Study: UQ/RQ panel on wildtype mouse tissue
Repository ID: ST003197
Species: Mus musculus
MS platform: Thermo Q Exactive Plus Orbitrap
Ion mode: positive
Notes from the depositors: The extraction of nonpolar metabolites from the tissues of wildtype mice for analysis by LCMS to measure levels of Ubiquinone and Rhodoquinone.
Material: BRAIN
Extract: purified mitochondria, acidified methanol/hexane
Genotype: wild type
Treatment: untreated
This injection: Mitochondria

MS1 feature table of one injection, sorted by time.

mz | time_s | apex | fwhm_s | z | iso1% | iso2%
907.611 | 595 | 6.1e4 | 10 | - | - | -
903.599 | 595 | 6.2e4 | 1 | - | - | -
917.474 | 596 | 3.4e4 | 1 | - | - | -
899.477 | 596 | 2.9e4 | 4 | - | - | -
795.580 | 596 | 2.9e4 | 4 | - | - | -
861.566 | 596 | 4.2e4 | 8 | - | - | -
865.434 | 596 | 6.0e4 | 7 | - | - | -
940.457 | 596 | 5.9e4 | 4 | - | - | -
824.442 | 596 | 4.3e4 | 2 | - | - | -
779.583 | 596 | 5.7e4 | 7 | - | - | -
601.517 | 596 | 9.2e4 | 85 | - | - | -
968.499 | 596 | 3.8e4 | 2 | - | - | -
860.416 | 596 | 3.2e4 | 1 | - | - | -
856.599 | 596 | 6.3e4 | 1 | - | - | -
971.434 | 596 | 3.0e4 | 4 | - | - | -
928.603 | 597 | 1.3e5 | 8 | - | - | -
724.526 | 597 | 3.6e4 | 11 | - | - | -
845.449 | 597 | 4.2e4 | 2 | - | - | -
871.450 | 597 | 3.1e4 | 1 | - | - | -
967.509 | 597 | 3.0e4 | 1 | - | - | -
802.439 | 597 | 1.2e5 | 12 | - | - | -
863.572 | 597 | 3.7e4 | 1 | - | - | -
865.448 | 597 | 5.9e4 | 2 | - | - | -
917.465 | 597 | 2.9e4 | 1 | - | - | -
773.608 | 597 | 5.3e4 | 3 | - | - | -
912.429 | 597 | 2.9e4 | 2 | - | - | -
832.456 | 597 | 2.8e4 | 2 | - | - | -
886.423 | 597 | 2.7e4 | 2 | - | - | -
878.580 | 598 | 5.1e4 | 4 | - | - | -
805.454 | 598 | 3.9e4 | 6 | - | - | -
824.467 | 598 | 3.6e4 | 2 | 1 | 54 | -
831.415 | 598 | 3.3e4 | 1 | - | - | -
861.416 | 598 | 2.9e4 | 4 | - | - | -
732.570 | 598 | 1.1e5 | 1 | - | - | -
631.555 | 598 | 5.3e4 | 52 | - | - | -
830.429 | 598 | 4.9e4 | 3 | 1 | 56 | -
907.471 | 598 | 3.4e4 | 1 | - | - | -
852.513 | 598 | 2.7e4 | 1 | - | - | -
923.495 | 598 | 2.7e4 | 5 | - | - | -
930.597 | 598 | 3.3e4 | 11 | - | - | -
871.462 | 598 | 2.9e4 | 2 | - | - | -
944.492 | 598 | 5.0e4 | 2 | - | - | -
875.742 | 598 | 3.5e4 | 1 | - | - | -
849.453 | 598 | 5.3e4 | 5 | - | - | -
845.463 | 598 | 3.7e4 | 2 | - | - | -
832.242 | 598 | 2.7e4 | 13 | - | - | -
732.552 | 599 | 1.1e5 | 2 | - | - | -
748.246 | 599 | 4.9e4 | 1 | - | - | -
841.432 | 599 | 4.2e4 | 2 | - | - | -
861.556 | 599 | 4.1e4 | 1 | - | - | -
917.453 | 599 | 3.5e4 | 1 | - | - | -
826.559 | 599 | 2.9e4 | 2 | - | - | -
908.632 | 599 | 2.8e4 | 1 | - | - | -
903.599 | 599 | 7.8e4 | 2 | - | - | -
856.434 | 599 | 5.1e4 | 1 | - | - | -
842.444 | 599 | 3.4e4 | 3 | - | - | -
824.469 | 599 | 3.0e4 | 1 | - | - | -
847.473 | 599 | 3.0e4 | 2 | - | - | -
945.507 | 599 | 3.0e4 | 2 | - | - | -
929.611 | 599 | 7.8e4 | 9 | - | - | -
871.455 | 599 | 2.8e4 | 1 | - | - | -
903.574 | 599 | 6.0e4 | 1 | - | - | -
861.549 | 599 | 3.9e4 | 1 | - | - | -
863.576 | 599 | 3.5e4 | 4 | - | - | -
822.612 | 599 | 4.7e4 | 5 | - | - | -
893.455 | 599 | 4.4e4 | 1 | - | - | -
821.617 | 599 | 4.3e4 | 3 | - | - | -
820.626 | 600 | 6.0e4 | 1 | - | - | -
915.436 | 600 | 4.0e4 | 2 | 1 | 86 | -
846.459 | 600 | 3.5e4 | 2 | - | - | -
854.429 | 600 | 3.2e4 | 2 | - | - | -
964.531 | 600 | 7.2e4 | 3 | - | - | -
912.433 | 600 | 4.2e4 | 4 | - | - | -
946.567 | 601 | 3.5e4 | 3 | - | - | -
892.513 | 601 | 1.1e5 | 2 | 1 | 48 | -
883.532 | 601 | 1.0e5 | 14 | - | - | -
940.528 | 601 | 7.3e4 | 3 | - | - | -
861.531 | 601 | 6.2e4 | 1 | - | - | -
844.463 | 601 | 3.3e4 | 1 | - | - | -
967.507 | 601 | 3.0e4 | 1 | - | - | -
918.553 | 601 | 1.1e5 | 3 | - | - | -
841.562 | 601 | 8.7e4 | 1 | - | - | -
992.561 | 601 | 5.8e4 | 3 | - | - | -
855.589 | 601 | 4.1e4 | 3 | - | - | -
965.513 | 601 | 5.4e4 | 2 | - | - | -
968.567 | 601 | 4.3e4 | 3 | - | - | -
878.572 | 601 | 4.3e4 | 1 | - | - | -
971.474 | 601 | 4.1e4 | 2 | - | - | -
850.449 | 601 | 3.9e4 | 1 | 1 | 68 | -
879.491 | 601 | 3.3e4 | 1 | - | - | -
903.472 | 601 | 1.4e5 | 2 | - | - | -
922.722 | 601 | 8.7e4 | 4 | 1 | 63 | -
939.449 | 601 | 4.2e4 | 2 | - | - | -
810.481 | 601 | 1.3e5 | 2 | 1 | 46 | -
784.475 | 601 | 1.2e5 | 2 | 1 | 53 | -
928.590 | 601 | 9.4e4 | 1 | - | - | -
902.486 | 601 | 7.8e4 | 1 | - | - | -
878.456 | 601 | 6.2e4 | 2 | - | - | -
919.552 | 601 | 5.2e4 | 3 | - | - | -
928.414 | 601 | 5.0e4 | 1 | - | - | -
871.439 | 601 | 5.0e4 | 3 | - | - | -
954.440 | 601 | 3.7e4 | 3 | - | - | -
924.554 | 601 | 3.6e4 | 3 | - | - | -
946.436 | 601 | 3.5e4 | 1 | - | - | -
823.644 | 601 | 3.3e4 | 2 | - | - | -
842.587 | 601 | 4.4e4 | 11 | 1 | 45 | -
871.427 | 601 | 4.3e4 | 3 | - | - | -
925.532 | 601 | 3.8e4 | 1 | - | - | -
928.442 | 601 | 3.7e4 | 1 | - | - | -
824.547 | 602 | 1.2e5 | 2 | 1 | 47 | -
830.573 | 602 | 1.0e5 | 5 | - | - | -
803.584 | 602 | 8.3e4 | 3 | - | - | -
861.505 | 602 | 7.0e4 | 1 | - | - | -
955.538 | 602 | 5.0e4 | 2 | - | - | -
862.551 | 602 | 4.8e4 | 6 | - | - | -
879.473 | 602 | 3.7e4 | 2 | - | - | -
853.465 | 602 | 3.2e4 | 1 | - | - | -
970.457 | 602 | 3.0e4 | 1 | - | - | -
857.599 | 602 | 1.4e5 | 4 | - | - | -
854.584 | 602 | 8.5e4 | 4 | - | - | -
935.571 | 602 | 6.0e4 | 4 | - | - | -
893.522 | 602 | 4.9e4 | 1 | - | - | -
938.424 | 602 | 4.6e4 | 3 | - | - | -
927.509 | 602 | 3.8e4 | 3 | - | - | -
800.535 | 602 | 3.8e4 | 3 | - | - | -
850.576 | 602 | 5.3e4 | 2 | - | - | -
891.455 | 602 | 5.3e4 | 3 | - | - | -
823.661 | 602 | 3.3e4 | 1 | - | - | -
773.527 | 602 | 7.4e4 | 4 | - | - | -
861.530 | 602 | 6.8e4 | 2 | - | - | -
913.585 | 602 | 4.6e4 | 6 | - | - | -
831.582 | 602 | 4.2e4 | 3 | - | - | -
948.742 | 602 | 3.3e4 | 3 | 1 | 57 | -
819.561 | 602 | 7.2e4 | 4 | - | - | -
896.491 | 602 | 4.9e4 | 2 | - | - | -
993.564 | 602 | 2.9e4 | 2 | - | - | -
886.548 | 602 | 8.2e4 | 12 | - | - | -
619.308 | 602 | 3.0e4 | 2 | 1 | 31 | -
912.591 | 602 | 1.2e5 | 17 | - | - | -
822.639 | 602 | 4.6e4 | 2 | - | - | -
863.563 | 602 | 4.1e4 | 6 | - | - | -
894.448 | 603 | 3.0e4 | 2 | - | - | -
824.564 | 603 | 6.3e4 | 1 | - | - | -
864.449 | 603 | 4.0e4 | 1 | - | - | -
930.596 | 603 | 3.7e4 | 2 | - | - | -
846.518 | 603 | 3.3e4 | 2 | - | - | -
832.257 | 603 | 2.8e4 | 2 | - | - | -
872.574 | 603 | 5.8e4 | 3 | - | - | -
896.460 | 603 | 4.5e4 | 1 | - | - | -
794.591 | 603 | 6.4e4 | 1 | - | - | -
873.551 | 603 | 3.1e4 | 3 | - | - | -
829.546 | 603 | 1.0e5 | 2 | - | - | -
826.583 | 603 | 5.8e4 | 2 | - | - | -
820.489 | 603 | 5.0e4 | 1 | - | - | -
914.455 | 603 | 3.3e4 | 2 | - | - | -
843.448 | 603 | 2.9e4 | 3 | - | - | -
947.500 | 603 | 3.2e4 | 3 | - | - | -
849.463 | 604 | 2.7e4 | 2 | - | - | -
929.605 | 604 | 8.9e4 | 55 | - | - | -
844.533 | 604 | 7.8e4 | 2 | 1 | 52 | -
898.482 | 604 | 5.3e4 | 4 | 1 | 47 | -
923.503 | 604 | 4.1e4 | 5 | - | - | -
893.454 | 604 | 3.9e4 | 1 | - | - | -
949.537 | 604 | 3.3e4 | 2 | 1 | 48 | -
874.484 | 604 | 1.3e5 | 13 | - | - | -
925.516 | 604 | 1.0e5 | 4 | 1 | 52 | -
927.528 | 604 | 5.0e4 | 3 | - | - | -
803.440 | 604 | 8.0e4 | 12 | - | - | -
848.457 | 604 | 5.0e4 | 2 | - | - | -
924.519 | 604 | 2.9e4 | 1 | - | - | -
891.466 | 604 | 6.2e4 | 1 | - | - | -
733.552 | 604 | 6.0e4 | 9 | - | - | -
913.422 | 604 | 5.3e4 | 2 | - | - | -
804.465 | 604 | 7.2e4 | 2 | 1 | 56 | -
798.556 | 604 | 1.1e5 | 1 | - | - | -
850.471 | 604 | 6.8e4 | 2 | - | - | -
851.490 | 604 | 3.7e4 | 24 | - | - | -
945.489 | 604 | 2.9e4 | 3 | - | - | -
830.558 | 605 | 3.8e4 | 2 | - | - | -
849.438 | 605 | 3.4e4 | 1 | - | - | -
832.240 | 605 | 2.7e4 | 2 | - | - | -
892.458 | 605 | 4.6e4 | 1 | 1 | 88 | -
773.584 | 605 | 4.4e4 | 1 | - | - | -
819.580 | 605 | 3.5e4 | 5 | - | - | -
802.435 | 605 | 1.3e5 | 9 | - | - | -
763.606 | 605 | 1.2e5 | 4 | - | - | -
870.438 | 605 | 4.7e4 | 2 | 1 | 57 | -
826.572 | 605 | 2.9e4 | 1 | - | - | -
820.463 | 605 | 3.5e4 | 1 | - | - | -
766.827 | 605 | 3.0e4 | 6 | - | - | -
916.454 | 605 | 2.7e4 | 11 | - | - | -
748.811 | 605 | 4.3e4 | 2 | - | - | -
944.488 | 605 | 3.8e4 | 5 | - | - | -
930.594 | 605 | 3.3e4 | 1 | - | - | -
843.448 | 605 | 2.9e4 | 2 | - | - | -
818.585 | 605 | 8.1e4 | 2 | - | - | -
891.461 | 605 | 6.1e4 | 3 | - | - | -
861.543 | 605 | 4.4e4 | 6 | - | - | -
944.477 | 605 | 3.9e4 | 1 | - | - | -
914.439 | 606 | 4.2e4 | 4 | - | - | -
865.426 | 606 | 3.4e4 | 3 | - | - | -
940.473 | 606 | 3.5e4 | 2 | - | - | -
844.469 | 606 | 3.0e4 | 1 | - | - | -
799.559 | 606 | 2.9e4 | 1 | - | - | -
857.601 | 606 | 3.3e4 | 1 | - | - | -
861.530 | 606 | 3.5e4 | 2 | - | - | -
820.626 | 606 | 7.4e4 | 3 | 1 | 60 | -
840.430 | 606 | 3.9e4 | 13 | 1 | 76 | -
892.642 | 606 | 3.8e4 | 2 | - | - | -
863.578 | 606 | 3.0e4 | 1 | - | - | -
744.569 | 606 | 6.3e4 | 10 | - | - | -
824.461 | 606 | 3.8e4 | 14 | 1 | 47 | -
892.465 | 607 | 5.5e4 | 9 | - | - | -
894.465 | 607 | 3.1e4 | 13 | - | - | -
864.427 | 607 | 5.5e4 | 11 | - | - | -
844.444 | 607 | 4.7e4 | 4 | - | - | -
820.442 | 607 | 4.2e4 | 2 | - | - | -
863.570 | 607 | 3.9e4 | 6 | - | - | -
805.455 | 607 | 3.7e4 | 8 | - | - | -
838.435 | 607 | 3.7e4 | 3 | - | - | -
857.577 | 607 | 3.0e4 | 3 | - | - | -
868.457 | 607 | 3.4e4 | 3 | - | - | -
821.459 | 607 | 2.7e4 | 11 | - | - | -
848.450 | 607 | 7.4e4 | 16 | 1 | 56 | -
843.432 | 607 | 3.5e4 | 4 | - | - | -
851.495 | 607 | 3.1e4 | 1 | 1 | 75 | -
854.430 | 607 | 2.8e4 | 2 | - | - | -
976.774 | 607 | 2.8e4 | 46 | - | - | -
737.586 | 607 | 4.5e4 | 7 | - | - | -
908.629 | 607 | 3.1e4 | 5 | - | - | -
666.360 | 607 | 3.0e4 | 16 | - | - | -
867.450 | 608 | 5.5e4 | 16 | - | - | -
818.585 | 608 | 6.4e4 | 1 | - | - | -
891.623 | 608 | 5.0e4 | 2 | - | - | -
820.460 | 608 | 3.8e4 | 13 | - | - | -
891.460 | 608 | 6.1e4 | 4 | - | - | -
745.577 | 608 | 3.2e4 | 6 | - | - | -
940.453 | 608 | 3.7e4 | 4 | - | - | -
772.582 | 608 | 1.2e5 | 6 | - | - | -
822.613 | 608 | 5.4e4 | 17 | 1 | 47 | -
850.478 | 609 | 6.5e4 | 3 | - | - | -
926.542 | 609 | 3.0e4 | 2 | - | - | -
868.463 | 609 | 2.9e4 | 3 | - | - | -
822.454 | 609 | 4.2e4 | 11 | - | - | -
795.583 | 609 | 2.7e4 | 7 | - | - | -
802.588 | 609 | 4.1e4 | 1 | - | - | -
893.454 | 609 | 3.7e4 | 5 | - | - | -
846.475 | 609 | 3.5e4 | 4 | - | - | -
766.249 | 609 | 2.9e4 | 40 | - | - | -
832.254 | 609 | 3.8e4 | 2 | - | - | -
608.512 | 609 | 8.7e4 | 39 | - | - | -
865.427 | 609 | 3.1e4 | 2 | - | - | -
842.573 | 609 | 3.7e4 | 2 | - | - | -
968.486 | 609 | 3.3e4 | 7 | - | - | -
908.508 | 609 | 3.2e4 | 3 | - | - | -
914.443 | 609 | 2.9e4 | 2 | - | - | -
966.482 | 609 | 2.8e4 | 4 | - | - | -
798.589 | 610 | 9.9e4 | 19 | - | - | -
787.466 | 610 | 6.7e4 | 1 | - | - | -
744.563 | 610 | 6.6e4 | 3 | - | - | -
749.251 | 610 | 3.0e4 | 9 | - | - | -
802.688 | 610 | 2.9e4 | 10 | - | - | -
818.562 | 610 | 6.6e4 | 1 | 1 | 42 | -
940.470 | 610 | 3.7e4 | 3 | - | - | -
800.639 | 610 | 3.2e4 | 24 | - | - | -
826.558 | 610 | 3.1e4 | 3 | - | - | -
749.811 | 610 | 3.1e4 | 20 | - | - | -
913.450 | 610 | 4.3e4 | 1 | - | - | -
794.576 | 610 | 7.6e4 | 28 | - | - | -
787.488 | 610 | 7.9e4 | 7 | - | - | -
930.619 | 611 | 4.1e4 | 5 | - | - | -
870.454 | 611 | 3.0e4 | 1 | - | - | -
800.658 | 611 | 3.0e4 | 1 | - | - | -
844.437 | 611 | 3.3e4 | 1 | - | - | -
913.422 | 611 | 4.0e4 | 2 | - | - | -
891.634 | 611 | 3.7e4 | 1 | - | - | -
772.581 | 611 | 1.2e5 | 1 | - | - | -
821.618 | 611 | 5.2e4 | 14 | - | - | -
802.706 | 611 | 3.5e4 | 3 | - | - | -
830.461 | 611 | 2.9e4 | 1 | - | - | -
785.589 | 612 | 8.9e4 | 64 | - | - | -
815.578 | 612 | 4.9e4 | 3 | - | - | -
748.810 | 612 | 5.3e4 | 4 | - | - | -
828.462 | 612 | 3.0e4 | 1 | - | - | -
745.573 | 612 | 2.8e4 | 15 | - | - | -
870.460 | 612 | 2.8e4 | 1 | - | - | -
844.462 | 612 | 3.2e4 | 7 | 1 | 71 | -
850.475 | 612 | 5.8e4 | 13 | - | - | -
908.628 | 612 | 2.7e4 | 4 | - | - | -
944.483 | 612 | 4.5e4 | 23 | - | - | -
762.483 | 612 | 3.8e4 | 1 | - | - | -
926.529 | 612 | 3.2e4 | 4 | - | - | -
766.827 | 612 | 3.1e4 | 6 | - | - | -
857.577 | 612 | 3.0e4 | 3 | - | - | -
846.481 | 613 | 3.3e4 | 10 | - | - | -
923.494 | 613 | 2.8e4 | 12 | - | - | -
823.456 | 613 | 2.7e4 | 24 | - | - | -
886.547 | 613 | 9.1e4 | 1 | - | - | -
690.506 | 613 | 1.0e5 | 32 | 1 | 44 | -
802.583 | 613 | 4.9e4 | 1 | - | - | -
815.567 | 614 | 5.0e4 | 2 | - | - | -
913.449 | 614 | 3.3e4 | 7 | 1 | 75 | -
891.629 | 614 | 4.3e4 | 11 | - | - | -
832.253 | 614 | 3.9e4 | 4 | - | - | -
908.513 | 614 | 3.0e4 | 4 | - | - | -
892.453 | 614 | 3.6e4 | 2 | - | - | -
744.567 | 614 | 6.2e4 | 4 | - | - | -
748.810 | 614 | 4.7e4 | 1 | - | - | -
844.445 | 614 | 2.9e4 | 1 | - | - | -
854.566 | 615 | 3.0e4 | 3 | - | - | -
891.452 | 615 | 5.0e4 | 5 | - | - | -
802.568 | 615 | 4.5e4 | 1 | 1 | 54 | -
886.731 | 615 | 2.7e4 | 16 | - | - | -
864.449 | 615 | 3.6e4 | 2 | - | - | -
893.465 | 615 | 3.4e4 | 13 | - | - | -
802.686 | 615 | 3.3e4 | 5 | - | - | -
886.565 | 615 | 1.1e5 | 30 | - | - | -
820.613 | 615 | 8.8e4 | 22 | - | - | -
854.591 | 616 | 2.9e4 | 1 | - | - | -
863.567 | 616 | 3.4e4 | 5 | - | - | -
802.707 | 616 | 3.5e4 | 2 | - | - | -
830.566 | 616 | 2.9e4 | 6 | - | - | -
861.525 | 617 | 3.4e4 | 3 | - | - | -
773.602 | 617 | 7.7e4 | 25 | - | - | -
940.458 | 617 | 4.1e4 | 22 | - | - | -
966.482 | 617 | 2.9e4 | 13 | - | - | -
815.568 | 617 | 5.3e4 | 3 | - | - | -
930.620 | 617 | 4.2e4 | 6 | - | - | -
867.460 | 617 | 3.0e4 | 1 | - | - | -
864.425 | 617 | 3.7e4 | 3 | - | - | -
913.424 | 617 | 3.4e4 | 1 | - | - | -
818.586 | 618 | 4.9e4 | 2 | - | - | -
930.593 | 618 | 2.7e4 | 2 | - | - | -
748.244 | 618 | 4.8e4 | 1 | - | - | -
867.447 | 618 | 3.3e4 | 1 | - | - | -
913.578 | 619 | 3.0e4 | 2 | - | - | -
819.587 | 619 | 2.8e4 | 1 | - | - | -
891.459 | 619 | 5.3e4 | 1 | - | - | -
805.452 | 619 | 3.1e4 | 12 | - | - | -
802.567 | 619 | 5.2e4 | 1 | 1 | 56 | -
875.735 | 619 | 4.9e4 | 34 | - | - | -
854.567 | 619 | 3.0e4 | 4 | - | - | -
766.827 | 619 | 2.8e4 | 9 | - | - | -
930.621 | 619 | 4.2e4 | 6 | - | - | -
802.709 | 620 | 3.7e4 | 2 | - | - | -
861.536 | 620 | 3.7e4 | 3 | - | - | -
870.460 | 620 | 3.3e4 | 9 | - | - | -
891.641 | 620 | 2.9e4 | 2 | - | - | -
634.528 | 620 | 3.8e4 | 19 | - | - | -
832.250 | 620 | 4.6e4 | 11 | - | - | -
907.588 | 620 | 5.7e4 | 2 | - | - | -
864.450 | 620 | 3.5e4 | 6 | - | - | -
940.471 | 621 | 2.7e4 | 1 | - | - | -
892.468 | 621 | 3.2e4 | 1 | - | - | -
803.574 | 621 | 3.0e4 | 3 | - | - | -
826.562 | 621 | 3.1e4 | 5 | - | - | -
868.461 | 621 | 2.9e4 | 7 | - | - | -
818.563 | 622 | 5.2e4 | 4 | - | - | -
830.568 | 622 | 3.0e4 | 4 | - | - | -
923.497 | 622 | 2.8e4 | 5 | - | - | -
802.449 | 622 | 5.9e4 | 1 | - | - | -
933.541 | 623 | 3.5e4 | 2 | - | - | -
854.562 | 623 | 2.8e4 | 1 | 1 | 66 | -
850.482 | 623 | 4.7e4 | 1 | - | - | -
738.510 | 623 | 2.9e4 | 14 | - | - | -
907.597 | 623 | 6.2e4 | 3 | - | - | -
892.450 | 623 | 3.7e4 | 1 | - | - | -
798.589 | 624 | 8.1e4 | 6 | - | - | -
861.527 | 624 | 4.2e4 | 9 | - | - | -
795.580 | 624 | 2.9e4 | 17 | - | - | -
892.469 | 624 | 4.5e4 | 2 | - | - | -
870.450 | 624 | 3.1e4 | 3 | 1 | 49 | -
893.455 | 624 | 3.0e4 | 1 | - | - | -
804.453 | 624 | 3.3e4 | 4 | - | - | -
609.518 | 624 | 3.8e4 | 14 | - | - | -
913.447 | 625 | 3.2e4 | 22 | 1 | 68 | -
848.450 | 625 | 5.4e4 | 13 | - | - | -
864.448 | 625 | 3.3e4 | 10 | - | - | -
822.619 | 625 | 4.4e4 | 6 | - | - | -
854.568 | 625 | 3.0e4 | 4 | - | - | -
831.464 | 625 | 2.9e4 | 9 | - | - | -
708.504 | 625 | 3.0e4 | 3 | 1 | 36 | -
833.244 | 626 | 4.2e4 | 45 | - | - | -
943.488 | 626 | 4.6e4 | 12 | - | - | -
893.458 | 626 | 3.2e4 | 5 | - | - | -
892.469 | 627 | 4.1e4 | 2 | - | - | -
897.481 | 627 | 3.4e4 | 12 | - | - | -
802.575 | 627 | 6.4e4 | 11 | - | - | -
828.461 | 627 | 3.1e4 | 2 | - | - | -
923.495 | 627 | 2.9e4 | 10 | - | - | -
846.484 | 627 | 3.0e4 | 8 | - | - | -
908.503 | 628 | 3.2e4 | 4 | - | - | -
818.562 | 628 | 5.5e4 | 3 | - | - | -
892.456 | 628 | 4.1e4 | 5 | - | - | -
718.533 | 629 | 6.9e4 | 54 | - | - | -
930.618 | 629 | 4.0e4 | 4 | - | - | -
867.450 | 629 | 3.5e4 | 10 | - | - | -
826.566 | 629 | 2.7e4 | 3 | - | - | -
815.570 | 629 | 4.7e4 | 2 | - | - | -
828.458 | 629 | 3.8e4 | 5 | - | - | -
